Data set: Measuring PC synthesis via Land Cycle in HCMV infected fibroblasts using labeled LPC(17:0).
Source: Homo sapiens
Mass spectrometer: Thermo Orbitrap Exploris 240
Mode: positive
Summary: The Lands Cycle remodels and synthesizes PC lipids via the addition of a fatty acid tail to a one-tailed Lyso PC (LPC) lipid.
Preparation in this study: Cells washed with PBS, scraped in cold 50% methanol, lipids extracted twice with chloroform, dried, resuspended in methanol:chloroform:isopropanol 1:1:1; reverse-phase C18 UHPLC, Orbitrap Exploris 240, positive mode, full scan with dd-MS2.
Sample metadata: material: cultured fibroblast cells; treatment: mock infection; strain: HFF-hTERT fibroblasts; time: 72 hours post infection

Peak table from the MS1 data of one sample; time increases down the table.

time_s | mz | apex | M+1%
155 | 484.2539 | 6.1e5 | 36
155 | 1001.0864 | 8.2e4 | -
155 | 706.0572 | 6.4e4 | -
155 | 332.2602 | 6.2e4 | -
155 | 700.2517 | 5.5e4 | -
155 | 517.2467 | 2.2e5 | -
155 | 1345.1002 | 8.6e4 | -
155 | 1192.2194 | 8.6e4 | -
155 | 641.1034 | 8.3e4 | -
155 | 251.2005 | 6.5e4 | -
156 | 725.0614 | 1.1e5 | -
156 | 581.1445 | 9.5e4 | -
156 | 289.2566 | 9.4e4 | -
156 | 234.1618 | 6.2e4 | -
157 | 914.3214 | 2.3e5 | -
157 | 668.1062 | 2.0e5 | -
157 | 828.9261 | 7.0e4 | -
157 | 372.1007 | 6.2e4 | -
158 | 1066.2968 | 1.2e5 | -
158 | 813.2011 | 1.2e5 | -
158 | 287.2004 | 7.0e4 | -
158 | 855.0184 | 6.3e4 | -
158 | 652.0600 | 6.2e4 | -
158 | 952.2282 | 5.8e4 | -
159 | 1424.3652 | 8.5e4 | -
160 | 824.9325 | 9.8e4 | -
160 | 767.9771 | 8.7e4 | -
160 | 900.3058 | 7.1e4 | -
160 | 516.2433 | 4.8e5 | -
160 | 299.1616 | 9.8e4 | -
161 | 285.0942 | 7.0e4 | -
161 | 625.2363 | 6.9e4 | -
161 | 720.0681 | 6.6e4 | -
161 | 686.0987 | 5.5e4 | -
163 | 915.3248 | 1.5e5 | 29
163 | 1067.3004 | 9.4e4 | -
163 | 1381.3440 | 6.3e4 | -
163 | 268.9782 | 6.2e4 | -
164 | 833.2380 | 2.0e5 | -
164 | 238.1437 | 7.7e4 | -
